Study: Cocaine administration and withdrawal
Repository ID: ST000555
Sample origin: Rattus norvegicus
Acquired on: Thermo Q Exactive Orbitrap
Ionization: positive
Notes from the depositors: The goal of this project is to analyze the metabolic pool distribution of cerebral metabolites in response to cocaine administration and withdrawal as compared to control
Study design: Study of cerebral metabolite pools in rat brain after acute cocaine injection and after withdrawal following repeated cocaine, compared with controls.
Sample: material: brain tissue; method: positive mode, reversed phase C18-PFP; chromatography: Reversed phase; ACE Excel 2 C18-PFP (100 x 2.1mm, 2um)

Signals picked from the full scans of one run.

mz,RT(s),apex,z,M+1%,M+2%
336.3,333,3.1e4,-,-,-
315.1,333,6.2e4,-,-,-
379.3,334,1.3e5,1,32,-
330.1,334,6.8e4,-,-,-
778.0,334,6.1e4,-,-,-
779.4,334,3.6e4,-,-,-
395.5,334,8.6e4,-,-,-
442.2,334,3.3e4,-,-,-
658.3,334,3.3e4,-,-,-
325.3,335,8.5e4,1,35,-
270.4,335,6.3e4,-,-,-
96.2,335,5.9e4,-,-,-
759.0,335,3.4e4,-,-,-
959.2,335,1.4e5,1,48,18
636.2,335,1.2e5,1,65,-
308.4,335,8.6e4,-,-,-
641.5,335,7.0e4,-,-,-
355.2,335,6.9e4,-,-,-
677.7,335,6.6e4,-,-,-
303.3,335,6.3e4,-,-,-
316.2,335,5.4e4,-,-,-
356.2,335,5.0e4,-,-,-
289.0,335,4.1e4,-,-,-
317.2,335,3.9e4,-,-,-
763.4,335,3.6e4,-,-,-
692.3,335,3.3e4,-,-,-
843.5,335,3.2e4,-,-,-
896.6,335,3.1e4,-,-,-
623.1,335,4.2e4,-,-,-
504.7,335,4.0e4,-,-,-
422.2,336,1.3e5,-,-,-
423.3,336,5.9e4,-,-,-
513.2,336,3.1e4,-,-,-
996.1,336,3.1e4,1,77,-
296.2,336,1.1e5,-,-,-
427.4,336,7.9e4,-,-,-
301.2,336,7.8e4,-,-,-
279.3,336,4.7e4,-,-,-
428.4,336,3.7e4,-,-,-
333.2,337,6.7e4,-,-,-
297.2,337,5.1e4,-,-,-
335.3,337,5.1e4,-,-,-
527.4,337,4.8e4,-,-,-
474.5,337,3.7e4,-,-,-
364.2,337,3.7e4,-,-,-
345.3,337,3.5e4,-,-,-
274.6,337,3.4e4,-,-,-
512.4,337,3.3e4,-,-,-
387.2,337,3.1e4,-,-,-
656.2,337,4.9e4,-,-,-
514.2,337,3.1e4,-,-,-
256.9,338,7.2e4,-,-,-
455.5,338,5.0e4,-,-,-
256.4,338,8.6e4,-,-,-
461.4,338,6.1e4,-,-,-
462.5,338,3.2e4,-,-,-
439.2,338,3.1e4,-,-,-
282.6,338,7.1e4,-,-,-
398.2,339,6.8e4,-,-,-
403.4,339,5.4e4,1,43,-
346.2,339,1.4e5,-,-,-
351.3,339,1.3e5,-,-,-
643.5,339,9.5e4,1,49,-
363.2,339,6.9e4,-,-,-
760.5,339,5.8e4,1,75,-
565.6,339,5.7e4,-,-,-
547.4,339,5.2e4,-,-,-
299.3,339,5.2e4,-,-,-
329.3,339,5.0e4,-,-,-
621.3,339,4.5e4,-,-,-
571.4,339,3.8e4,1,57,-
495.3,339,3.5e4,-,-,-
489.5,339,3.4e4,-,-,-
255.1,339,3.3e4,-,-,-
459.3,339,3.2e4,-,-,-
167.1,340,1.3e5,-,-,-
782.5,340,8.7e4,1,52,-
754.6,340,7.7e4,1,58,-
343.1,340,7.5e4,-,-,-
562.6,340,6.7e4,-,-,-
352.4,340,6.6e4,-,-,-
732.5,340,5.6e4,-,-,-
553.0,340,5.5e4,-,-,-
563.4,340,5.5e4,-,-,-
464.6,340,3.9e4,-,-,-
882.8,340,3.8e4,-,-,-
752.3,340,3.8e4,1,76,-
647.6,340,3.8e4,-,-,-
567.3,340,3.2e4,-,-,-
573.3,340,3.1e4,-,-,-
658.7,340,3.1e4,-,-,-
636.6,340,3.1e4,-,-,-
344.3,340,7.1e4,-,-,-
593.7,340,6.3e4,-,-,-
345.1,340,6.1e4,-,-,-
690.4,340,5.3e4,1,55,-
564.3,340,5.1e4,-,-,-
604.4,340,4.7e4,-,-,-
341.2,340,4.0e4,-,-,-
657.3,340,3.7e4,-,-,-
